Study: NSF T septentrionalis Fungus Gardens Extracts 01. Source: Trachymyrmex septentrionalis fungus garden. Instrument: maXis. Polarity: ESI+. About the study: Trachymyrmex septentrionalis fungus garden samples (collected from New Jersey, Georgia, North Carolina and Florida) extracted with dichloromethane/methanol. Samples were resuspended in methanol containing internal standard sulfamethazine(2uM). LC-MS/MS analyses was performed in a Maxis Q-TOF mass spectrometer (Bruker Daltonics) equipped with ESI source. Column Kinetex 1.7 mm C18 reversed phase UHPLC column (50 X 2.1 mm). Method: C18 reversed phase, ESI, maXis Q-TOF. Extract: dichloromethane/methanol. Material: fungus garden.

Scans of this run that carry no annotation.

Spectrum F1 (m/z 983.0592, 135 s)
922.008 : 100% / 923.025 : 22% / 691.454 : 12% / 632.085 : 12% / 617.312 : 10% / 423.027 : 10% / 733.228 : 10% / 283.120 : 8% / 619.495 : 8% / 637.076 : 8% / 910.257 : 8% / 355.071 : 7% / 831.962 : 7% / 717.572 : 7% / 618.079 : 7% / 499.080 : 7% / 688.984 : 7% / 514.090 : 6%

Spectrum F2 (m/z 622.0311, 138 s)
622.032 : 100% / 327.158 : 15% / 338.038 : 14% / 462.992 : 13% / 298.053 : 13% / 387.018 : 12% / 261.065 : 11% / 269.942 : 11% / 522.087 : 10% / 276.156 : 10% / 507.204 : 10% / 540.002 : 10% / 519.925 : 9% / 387.081 : 9% / 409.177 : 9% / 465.077 : 9% / 359.996 : 9% / 381.007 : 9%

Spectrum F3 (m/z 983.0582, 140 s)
921.995 : 100% / 923.007 : 19% / 641.181 : 19% / 834.940 : 18% / 519.462 : 17% / 365.101 : 17% / 389.181 : 17% / 747.835 : 17% / 811.091 : 16% / 643.056 : 16% / 714.591 : 15% / 720.096 : 14% / 751.054 : 14% / 976.048 : 14% / 698.060 : 13% / 806.716 : 13% / 944.008 : 12% / 702.907 : 12%

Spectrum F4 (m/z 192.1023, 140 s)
192.101 : 100% / 191.094 : 15% / 192.143 : 13%

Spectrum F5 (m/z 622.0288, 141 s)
622.033 : 100% / 342.161 : 14% / 540.007 : 12% / 477.993 : 11% / 447.134 : 10% / 355.178 : 8% / 292.069 : 8% / 216.997 : 8% / 241.052 : 7% / 525.275 : 7% / 359.104 : 7% / 603.099 : 7% / 265.107 : 7% / 289.940 : 7% / 311.913 : 7% / 324.163 : 6% / 393.962 : 6% / 532.120 : 6%

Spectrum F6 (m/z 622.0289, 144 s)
622.031 : 100% / 252.945 : 16% / 418.182 : 16% / 275.101 : 15% / 323.104 : 15% / 562.249 : 15% / 540.028 : 14% / 343.179 : 14% / 260.087 : 14% / 378.066 : 14% / 361.121 : 13% / 529.880 : 13% / 456.981 : 13% / 351.147 : 12% / 434.131 : 12% / 309.205 : 11% / 604.551 : 11% / 222.029 : 11%

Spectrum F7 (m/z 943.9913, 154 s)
943.990 : 100% / 743.161 : 25% / 395.206 : 21% / 277.135 : 20% / 489.588 : 19% / 545.651 : 19% / 349.095 : 17% / 601.171 : 16% / 448.086 : 16% / 741.259 : 16% / 677.146 : 15% / 519.942 : 14% / 666.108 : 14% / 473.150 : 14% / 442.501 : 13% / 766.490 : 13% / 711.095 : 13% / 433.487 : 13%

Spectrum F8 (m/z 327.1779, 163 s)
327.177 : 100% / 325.161 : 28% / 206.080 : 19% / 250.090 : 16% / 261.095 : 13% / 208.068 : 13% / 229.081 : 12% / 249.066 : 12% / 207.075 : 11% / 281.169 : 11% / 317.177 : 11% / 321.309 : 11% / 179.104 : 10% / 215.179 : 10% / 232.052 : 10% / 198.093 : 9% / 222.039 : 9% / 234.079 : 8%

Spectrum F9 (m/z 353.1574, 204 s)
353.156 : 100% / 351.177 : 25% / 218.116 : 17% / 197.070 : 15% / 189.103 : 14% / 257.149 : 14% / 267.066 : 14% / 225.124 : 14% / 221.114 : 13% / 335.182 : 13% / 189.084 : 13% / 203.050 : 13% / 213.086 : 13% / 176.047 : 12% / 285.077 : 12% / 317.204 : 12% / 212.090 : 12% / 186.135 : 12%

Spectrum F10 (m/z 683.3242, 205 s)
353.156 : 100% / 355.168 : 22% / 354.156 : 16% / 371.169 : 13% / 207.097 : 11% / 373.173 : 9% / 356.169 : 8% / 241.081 : 7% / 351.178 : 7% / 349.087 : 7% / 456.017 : 7% / 469.138 : 7% / 352.173 : 6% / 490.035 : 6% / 216.141 : 6% / 481.179 : 6% / 353.247 : 6% / 424.470 : 6%

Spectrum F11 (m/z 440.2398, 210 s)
184.073 : 100% / 438.239 : 15% / 199.035 : 14% / 203.101 : 11% / 219.123 : 11% / 189.088 : 11% / 239.129 : 10% / 425.135 : 10% / 185.082 : 10% / 243.140 : 9% / 289.136 : 9% / 234.127 : 9% / 285.069 : 9% / 252.073 : 9% / 261.147 : 9% / 330.137 : 9% / 422.225 : 9% / 269.146 : 9%

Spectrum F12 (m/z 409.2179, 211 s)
409.218 : 100% / 407.206 : 53% / 209.130 : 23% / 348.207 : 19% / 302.123 : 18% / 183.112 : 18% / 333.152 : 17% / 315.067 : 16% / 244.019 : 16% / 329.173 : 16% / 296.182 : 15% / 328.071 : 15% / 222.143 : 15% / 227.147 : 15% / 218.169 : 15% / 267.135 : 15% / 213.062 : 15% / 361.179 : 15%

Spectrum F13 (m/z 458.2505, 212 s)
184.071 : 100% / 455.262 : 29% / 181.073 : 23% / 455.220 : 22% / 187.076 : 21% / 327.152 : 18% / 269.134 : 18% / 189.042 : 18% / 184.148 : 17% / 191.074 : 17% / 175.107 : 17% / 366.128 : 16% / 342.216 : 16% / 423.283 : 16% / 367.104 : 15% / 418.155 : 15% / 361.137 : 14% / 174.101 : 14%

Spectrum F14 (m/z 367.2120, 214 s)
367.214 : 100% / 303.198 : 88% / 365.193 : 56% / 270.154 : 42% / 273.120 : 42% / 301.193 : 36% / 227.146 : 34% / 268.144 : 34% / 257.188 : 32% / 199.143 : 31% / 267.175 : 31% / 255.172 : 30% / 203.108 : 28% / 244.805 : 28% / 274.204 : 28% / 225.173 : 26% / 225.135 : 25% / 243.175 : 25%

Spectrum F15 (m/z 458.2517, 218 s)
184.073 : 100% / 426.220 : 15% / 258.107 : 15% / 408.213 : 11% / 279.134 : 7% / 185.074 : 7% / 427.241 : 6% / 181.033 : 6% / 455.293 : 6% / 284.095 : 6% / 300.097 : 6% / 239.112 : 6% / 349.142 : 6% / 331.107 : 5% / 375.189 : 5% / 338.146 : 5% / 397.223 : 5% / 261.146 : 5%

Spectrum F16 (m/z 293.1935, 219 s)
230.105 : 100% / 257.118 : 95% / 248.117 : 88% / 212.099 : 64% / 213.093 : 40% / 194.084 : 32% / 227.145 : 28% / 188.093 : 25% / 216.090 : 23% / 233.099 : 23% / 253.129 : 22% / 239.107 : 20% / 186.068 : 19% / 177.158 : 19% / 231.111 : 19% / 259.175 : 19% / 184.121 : 19% / 258.116 : 19%

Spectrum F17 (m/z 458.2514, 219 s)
184.076 : 100% / 455.259 : 41% / 408.221 : 40% / 393.194 : 25% / 243.158 : 22% / 174.069 : 22% / 437.252 : 22% / 270.970 : 21% / 297.097 : 21% / 456.244 : 20% / 212.153 : 20% / 198.091 : 18% / 260.093 : 18% / 227.148 : 18% / 275.164 : 18% / 307.141 : 18% / 456.187 : 18% / 273.122 : 18%

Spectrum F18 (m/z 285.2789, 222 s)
267.084 : 100% / 185.085 : 97% / 198.061 : 88% / 186.130 : 82% / 189.133 : 79% / 244.102 : 78% / 200.142 : 76% / 195.089 : 75% / 201.053 : 72% / 242.970 : 65% / 188.143 : 54% / 192.094 : 54% / 193.039 : 51% / 222.151 : 47% / 209.016 : 45% / 242.246 : 38% / 256.024 : 38% / 187.130 : 36%

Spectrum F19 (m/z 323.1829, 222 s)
323.183 : 100% / 181.115 : 25% / 221.127 : 24% / 251.092 : 23% / 304.092 : 21% / 229.128 : 21% / 276.158 : 20% / 235.122 : 20% / 231.034 : 18% / 174.058 : 17% / 219.051 : 17% / 184.075 : 16% / 265.068 : 16% / 241.170 : 16% / 247.248 : 16% / 217.120 : 15% / 286.003 : 15% / 255.026 : 14%

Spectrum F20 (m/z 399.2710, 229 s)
337.273 : 100% / 399.276 : 53% / 338.275 : 35% / 381.266 : 21% / 281.137 : 12% / 241.159 : 10% / 207.081 : 10% / 199.108 : 10% / 242.082 : 9% / 243.171 : 9% / 273.097 : 9% / 299.157 : 9% / 367.189 : 9% / 329.175 : 9% / 209.130 : 9% / 324.029 : 9% / 179.102 : 9% / 325.124 : 9%

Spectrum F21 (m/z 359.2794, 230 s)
297.146 : 100% / 251.146 : 71% / 287.162 : 33% / 279.127 : 30% / 217.120 : 25% / 269.151 : 24% / 357.219 : 20% / 315.151 : 19% / 203.075 : 17% / 252.193 : 16% / 210.140 : 15% / 199.073 : 14% / 187.114 : 14% / 233.112 : 14% / 181.107 : 13% / 201.126 : 13% / 223.175 : 13% / 213.091 : 13%

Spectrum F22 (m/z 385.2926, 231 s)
385.290 : 100% / 194.111 : 24% / 225.158 : 23% / 188.120 : 23% / 175.124 : 22% / 251.135 : 20% / 289.181 : 20% / 232.098 : 20% / 268.154 : 19% / 257.115 : 19% / 257.196 : 19% / 267.172 : 19% / 185.131 : 17% / 249.116 : 17% / 244.210 : 16% / 211.036 : 15% / 309.117 : 15% / 318.143 : 15%

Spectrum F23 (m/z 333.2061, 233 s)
225.128 : 100% / 269.192 : 55% / 331.208 : 40% / 239.182 : 38% / 226.134 : 37% / 255.111 : 33% / 208.085 : 31% / 297.189 : 30% / 177.135 : 29% / 237.170 : 29% / 207.120 : 27% / 213.097 : 26% / 169.075 : 25% / 314.175 : 25% / 300.160 : 24% / 224.068 : 22% / 315.203 : 22% / 270.074 : 21%

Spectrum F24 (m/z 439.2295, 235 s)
439.232 : 100% / 303.157 : 40% / 239.059 : 16% / 437.293 : 15% / 228.081 : 15% / 403.197 : 13% / 437.260 : 13% / 199.078 : 12% / 214.167 : 12% / 327.155 : 11% / 341.173 : 11% / 277.150 : 10% / 303.203 : 10% / 324.073 : 9% / 421.195 : 9% / 377.124 : 9% / 208.077 : 9% / 217.118 : 9%

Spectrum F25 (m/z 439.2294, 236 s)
439.234 : 100% / 259.165 : 26% / 437.249 : 20% / 437.209 : 18% / 281.153 : 18% / 254.122 : 17% / 277.145 : 16% / 217.048 : 15% / 252.139 : 14% / 253.158 : 14% / 372.747 : 13% / 303.173 : 12% / 374.245 : 12% / 369.184 : 12% / 256.117 : 11% / 325.163 : 11% / 393.213 : 11% / 251.125 : 9%

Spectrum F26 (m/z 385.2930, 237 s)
385.292 : 100% / 383.239 : 30% / 347.129 : 28% / 243.058 : 26% / 235.119 : 25% / 250.120 : 24% / 197.136 : 22% / 293.141 : 21% / 351.088 : 19% / 203.149 : 18% / 219.028 : 18% / 283.163 : 17% / 217.119 : 17% / 179.070 : 17% / 239.104 : 17% / 181.096 : 17% / 259.180 : 17% / 351.135 : 17%

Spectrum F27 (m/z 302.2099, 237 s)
302.213 : 100% / 300.193 : 34% / 227.181 : 22% / 187.074 : 19% / 194.073 : 18% / 211.114 : 18% / 198.129 : 16% / 227.139 : 16% / 240.048 : 16% / 286.172 : 15% / 215.041 : 15% / 229.139 : 14% / 189.162 : 14% / 199.117 : 13% / 243.145 : 13% / 189.089 : 12% / 188.084 : 12% / 227.061 : 11%

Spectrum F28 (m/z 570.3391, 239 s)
184.073 : 100% / 402.166 : 15% / 208.132 : 15% / 537.234 : 13% / 266.142 : 12% / 311.107 : 12% / 390.187 : 12% / 552.150 : 12% / 531.255 : 12% / 234.146 : 12% / 568.270 : 12% / 533.089 : 11% / 477.236 : 11% / 191.148 : 11% / 360.817 : 11% / 217.091 : 11% / 254.107 : 11% / 206.121 : 11%

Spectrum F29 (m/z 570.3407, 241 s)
184.073 : 100% / 534.319 : 36% / 552.324 : 21% / 452.246 : 18% / 570.339 : 17% / 185.075 : 14% / 221.117 : 13% / 349.108 : 12% / 211.025 : 11% / 246.151 : 11% / 453.244 : 10% / 373.096 : 10% / 317.079 : 10% / 287.130 : 9% / 416.167 : 9% / 262.130 : 9% / 485.155 : 9% / 258.147 : 9%

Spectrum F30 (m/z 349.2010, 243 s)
331.190 : 100% / 285.188 : 54% / 215.145 : 36% / 257.152 : 35% / 267.175 : 32% / 239.174 : 32% / 315.090 : 32% / 273.150 : 29% / 220.130 : 28% / 316.188 : 27% / 257.189 : 26% / 217.157 : 25% / 213.126 : 24% / 201.120 : 24% / 269.160 : 23% / 213.168 : 22% / 227.138 : 22% / 181.101 : 22%

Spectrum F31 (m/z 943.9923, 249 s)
943.994 : 100% / 531.355 : 28% / 393.185 : 24% / 685.637 : 22% / 667.230 : 21% / 490.181 : 21% / 434.163 : 21% / 531.265 : 21% / 801.231 : 21% / 433.482 : 20% / 253.047 : 20% / 397.123 : 20% / 569.214 : 19% / 622.769 : 19% / 545.191 : 19% / 569.762 : 19% / 355.154 : 19% / 460.178 : 19%

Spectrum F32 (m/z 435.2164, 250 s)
297.148 : 100% / 354.167 : 30% / 298.153 : 25% / 372.179 : 19% / 207.098 : 16% / 355.167 : 16% / 265.075 : 13% / 275.135 : 11% / 229.158 : 10% / 432.235 : 10% / 207.132 : 10% / 355.203 : 10% / 230.169 : 9% / 325.140 : 9% / 199.110 : 9% / 253.154 : 9% / 302.182 : 9% / 324.171 : 8%

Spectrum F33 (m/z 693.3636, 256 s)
329.174 : 100% / 347.185 : 68% / 201.088 : 29% / 283.172 : 26% / 349.191 : 22% / 345.127 : 21% / 330.201 : 19% / 311.152 : 19% / 370.135 : 19% / 265.149 : 18% / 502.129 : 18% / 399.284 : 17% / 205.044 : 17% / 269.172 : 17% / 293.042 : 17% / 299.058 : 17% / 436.182 : 17% / 251.172 : 16%

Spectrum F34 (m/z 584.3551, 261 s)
184.076 : 100% / 581.363 : 24% / 280.111 : 19% / 582.357 : 18% / 232.113 : 17% / 368.716 : 17% / 418.224 : 16% / 529.248 : 16% / 555.263 : 15% / 237.116 : 15% / 541.211 : 15% / 373.206 : 15% / 291.114 : 15% / 536.290 : 14% / 293.132 : 14% / 284.070 : 14% / 526.346 : 14% / 442.480 : 13%

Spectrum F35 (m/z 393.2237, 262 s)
393.229 : 100% / 257.192 : 50% / 373.201 : 43% / 229.194 : 34% / 221.157 : 28% / 250.137 : 25% / 195.101 : 24% / 237.165 : 21% / 200.118 : 21% / 227.141 : 21% / 289.168 : 20% / 185.094 : 20% / 228.978 : 19% / 298.065 : 19% / 281.154 : 18% / 191.149 : 17% / 258.091 : 17% / 209.130 : 17%

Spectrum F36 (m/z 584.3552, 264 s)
184.074 : 100% / 534.321 : 16% / 412.204 : 15% / 566.343 : 13% / 584.350 : 9% / 177.060 : 7% / 277.123 : 7% / 516.286 : 7% / 466.263 : 7% / 467.258 : 7% / 386.144 : 6% / 309.133 : 6% / 567.343 : 6% / 373.197 : 6% / 424.137 : 6% / 476.157 : 5% / 384.176 : 5% / 474.223 : 5%

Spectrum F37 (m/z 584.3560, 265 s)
184.075 : 100% / 412.211 : 19% / 534.319 : 13% / 425.178 : 11% / 183.123 : 10% / 535.308 : 9% / 566.346 : 8% / 284.093 : 7% / 581.360 : 7% / 364.137 : 7% / 466.242 : 7% / 185.084 : 6% / 582.337 : 6% / 411.192 : 6% / 224.098 : 6% / 302.078 : 6% / 553.330 : 6% / 328.112 : 6%

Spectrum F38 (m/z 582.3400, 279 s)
184.072 : 100% / 579.256 : 20% / 243.038 : 20% / 258.105 : 19% / 580.324 : 16% / 256.114 : 16% / 303.193 : 15% / 480.245 : 15% / 402.128 : 15% / 256.070 : 14% / 273.145 : 14% / 283.135 : 14% / 430.126 : 14% / 321.186 : 14% / 192.148 : 14% / 191.105 : 14% / 214.012 : 14% / 296.163 : 13%

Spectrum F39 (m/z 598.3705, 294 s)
184.072 : 100% / 466.251 : 13% / 535.328 : 10% / 258.111 : 10% / 595.302 : 10% / 566.337 : 10% / 311.158 : 9% / 310.821 : 9% / 596.293 : 8% / 351.226 : 8% / 412.215 : 8% / 580.383 : 7% / 534.316 : 7% / 467.243 : 7% / 564.337 : 7% / 384.195 : 6% / 315.164 : 6% / 226.142 : 6%

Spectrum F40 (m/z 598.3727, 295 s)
184.074 : 100% / 467.254 : 21% / 516.315 : 18% / 383.195 : 18% / 311.124 : 17% / 598.365 : 17% / 289.130 : 14% / 227.074 : 14% / 596.267 : 14% / 310.175 : 14% / 258.107 : 13% / 277.133 : 13% / 367.207 : 13% / 371.147 : 13% / 563.263 : 13% / 244.109 : 13% / 396.105 : 13% / 189.131 : 13%

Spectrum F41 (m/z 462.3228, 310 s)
462.320 : 100% / 173.103 : 4% / 386.259 : 4% / 255.214 : 4% / 270.259 : 3% / 184.069 : 3% / 348.192 : 3% / 316.189 : 3% / 395.217 : 3% / 201.139 : 3% / 264.167 : 3% / 342.196 : 3% / 312.156 : 3% / 187.038 : 3% / 215.153 : 3% / 449.155 : 3% / 223.021 : 2% / 429.216 : 2%

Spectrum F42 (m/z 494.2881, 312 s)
335.257 : 100% / 304.264 : 18% / 187.143 : 18% / 229.122 : 16% / 184.071 : 13% / 449.216 : 13% / 409.186 : 12% / 357.107 : 12% / 385.294 : 11% / 353.655 : 11% / 397.233 : 11% / 415.235 : 11% / 199.168 : 11% / 243.208 : 11% / 341.196 : 11% / 215.178 : 11% / 307.102 : 10% / 333.187 : 10%

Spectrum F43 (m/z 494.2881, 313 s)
335.262 : 100% / 492.333 : 28% / 317.244 : 24% / 223.117 : 21% / 301.136 : 20% / 270.144 : 19% / 307.199 : 19% / 351.186 : 17% / 211.066 : 17% / 201.089 : 16% / 292.183 : 16% / 491.309 : 16% / 209.136 : 16% / 213.169 : 16% / 203.107 : 15% / 244.145 : 15% / 307.166 : 14% / 200.071 : 14%

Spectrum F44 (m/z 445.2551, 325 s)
188.144 : 100% / 445.257 : 25% / 366.164 : 18% / 376.695 : 16% / 325.135 : 16% / 391.172 : 15% / 202.063 : 15% / 189.126 : 14% / 204.173 : 13% / 271.202 : 13% / 261.145 : 13% / 279.137 : 13% / 348.196 : 12% / 382.973 : 12% / 373.169 : 12% / 177.093 : 12% / 214.119 : 12% / 399.120 : 12%

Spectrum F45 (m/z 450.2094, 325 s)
390.186 : 100% / 450.207 : 71% / 391.189 : 43% / 184.068 : 25% / 184.097 : 23% / 245.126 : 20% / 331.167 : 20% / 221.118 : 20% / 188.115 : 18% / 315.205 : 18% / 199.005 : 18% / 448.268 : 18% / 432.239 : 17% / 277.184 : 17% / 330.166 : 16% / 254.070 : 16% / 196.140 : 16% / 229.167 : 15%

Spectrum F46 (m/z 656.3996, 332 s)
339.193 : 100% / 357.204 : 95% / 358.205 : 28% / 340.197 : 19% / 341.195 : 5% / 597.235 : 4% / 496.741 : 3% / 184.071 : 3% / 303.075 : 3% / 221.112 : 2% / 327.124 : 2% / 380.230 : 2% / 653.407 : 2% / 610.331 : 2% / 293.111 : 2% / 365.126 : 2% / 425.245 : 2% / 341.687 : 2%

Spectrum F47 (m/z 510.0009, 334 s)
507.298 : 100% / 337.271 : 98% / 467.342 : 77% / 327.225 : 74% / 508.318 : 72% / 330.405 : 61% / 380.735 : 61% / 377.106 : 59% / 335.215 : 57% / 268.131 : 56% / 269.222 : 56% / 186.139 : 55% / 371.211 : 55% / 397.210 : 53% / 291.165 : 52% / 493.287 : 51% / 245.226 : 50% / 299.046 : 50%

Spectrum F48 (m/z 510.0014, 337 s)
395.485 : 100% / 377.465 : 99% / 218.129 : 76% / 228.151 : 75% / 268.120 : 75% / 508.277 : 75% / 507.353 : 73% / 174.142 : 69% / 179.089 : 69% / 313.178 : 67% / 409.243 : 67% / 255.017 : 65% / 429.445 : 65% / 402.138 : 64% / 393.274 : 64% / 404.123 : 64% / 343.246 : 63% / 255.101 : 62%

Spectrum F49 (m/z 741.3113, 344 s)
741.312 : 100% / 409.181 : 36% / 387.203 : 15% / 331.125 : 15% / 184.078 : 14% / 579.250 : 12% / 368.176 : 12% / 681.298 : 11% / 215.070 : 10% / 335.217 : 9% / 354.110 : 9% / 430.255 : 9% / 358.208 : 9% / 313.294 : 8% / 353.225 : 8% / 379.262 : 8% / 296.106 : 7% / 208.132 : 7%

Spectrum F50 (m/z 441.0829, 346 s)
361.023 : 100% / 379.034 : 44% / 184.070 : 23% / 380.035 : 22% / 317.226 : 19% / 209.134 : 19% / 241.217 : 18% / 199.147 : 17% / 288.852 : 17% / 192.144 : 16% / 231.137 : 15% / 439.223 : 15% / 323.055 : 15% / 201.130 : 15% / 343.008 : 14% / 205.085 : 14% / 197.127 : 14% / 325.003 : 13%

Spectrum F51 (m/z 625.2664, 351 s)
625.266 : 100% / 565.236 : 11% / 622.284 : 6% / 567.253 : 6% / 564.260 : 5% / 289.151 : 5% / 563.277 : 5% / 437.199 : 5% / 502.238 : 4% / 513.307 : 4% / 240.187 : 4% / 335.219 : 4% / 428.815 : 4% / 562.261 : 4% / 609.342 : 4% / 623.041 : 4% / 622.024 : 4% / 277.148 : 4%

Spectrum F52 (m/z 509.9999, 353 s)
507.312 : 100% / 386.476 : 83% / 287.202 : 59% / 424.485 : 58% / 508.380 : 54% / 508.312 : 52% / 508.288 : 46% / 261.121 : 39% / 479.267 : 37% / 471.299 : 36% / 219.181 : 36% / 495.307 : 32% / 389.191 : 31% / 185.129 : 31% / 206.993 : 31% / 310.224 : 30% / 217.016 : 30% / 288.094 : 30%

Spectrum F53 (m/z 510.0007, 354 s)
507.311 : 100% / 311.236 : 33% / 369.189 : 26% / 410.314 : 26% / 442.485 : 22% / 433.936 : 21% / 508.311 : 21% / 301.184 : 21% / 335.217 : 21% / 397.215 : 21% / 471.313 : 20% / 329.231 : 19% / 386.985 : 19% / 472.312 : 19% / 415.035 : 18% / 249.160 : 18% / 304.208 : 18% / 486.222 : 18%

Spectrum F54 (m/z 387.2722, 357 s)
387.272 : 100% / 344.071 : 11% / 232.139 : 9% / 209.099 : 9% / 273.165 : 9% / 269.160 : 9% / 273.048 : 8% / 369.187 : 8% / 300.142 : 8% / 306.171 : 8% / 224.110 : 7% / 344.194 : 6% / 216.033 : 6% / 241.160 : 6% / 327.079 : 6% / 215.042 : 6% / 184.073 : 6% / 304.839 : 5%

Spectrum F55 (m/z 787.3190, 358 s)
787.318 : 100% / 769.301 : 22% / 727.288 : 18% / 184.073 : 18% / 701.320 : 17% / 770.322 : 15% / 700.307 : 13% / 683.306 : 13% / 728.324 : 13% / 635.243 : 11% / 785.427 : 11% / 745.352 : 11% / 183.061 : 11% / 536.202 : 11% / 229.035 : 10% / 695.985 : 10% / 666.342 : 10% / 272.119 : 10%

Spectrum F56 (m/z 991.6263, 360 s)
507.308 : 100% / 508.311 : 38% / 525.316 : 25% / 526.323 : 17% / 468.315 : 17% / 486.342 : 9% / 509.315 : 8% / 467.318 : 6% / 463.325 : 6% / 396.333 : 4% / 439.342 : 4% / 223.103 : 4% / 195.149 : 3% / 469.321 : 3% / 271.160 : 3% / 651.453 : 3% / 206.123 : 3% / 394.315 : 3%

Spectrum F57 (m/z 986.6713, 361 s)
485.324 : 100% / 467.315 : 94% / 525.310 : 45% / 468.318 : 41% / 507.308 : 39% / 279.161 : 34% / 439.319 : 32% / 486.329 : 29% / 291.156 : 24% / 487.341 : 17% / 984.430 : 16% / 484.289 : 14% / 421.329 : 13% / 359.212 : 13% / 355.178 : 12% / 485.160 : 12% / 231.151 : 12% / 378.164 : 12%

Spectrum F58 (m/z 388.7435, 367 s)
184.072 : 100% / 276.163 : 17% / 307.131 : 16% / 322.228 : 16% / 259.208 : 16% / 331.187 : 15% / 300.165 : 15% / 349.174 : 14% / 327.080 : 14% / 304.064 : 13% / 362.261 : 13% / 212.119 : 13% / 259.145 : 13% / 316.170 : 13% / 240.098 : 13% / 207.104 : 13% / 211.105 : 12% / 205.112 : 12%

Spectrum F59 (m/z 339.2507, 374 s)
339.253 : 100% / 256.258 : 25% / 337.211 : 18% / 258.294 : 15% / 277.257 : 15% / 219.134 : 15% / 229.077 : 14% / 201.132 : 14% / 213.165 : 14% / 322.271 : 14% / 180.139 : 13% / 259.171 : 13% / 255.053 : 12% / 319.191 : 11% / 229.170 : 11% / 213.074 : 10% / 337.320 : 10% / 225.160 : 10%

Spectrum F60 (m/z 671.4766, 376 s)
373.229 : 100% / 355.221 : 60% / 374.229 : 37% / 585.265 : 32% / 669.419 : 31% / 391.235 : 30% / 243.208 : 25% / 555.340 : 25% / 584.265 : 21% / 669.491 : 19% / 435.702 : 19% / 356.218 : 18% / 656.417 : 18% / 625.341 : 18% / 242.059 : 17% / 668.442 : 17% / 425.258 : 17% / 595.255 : 16%
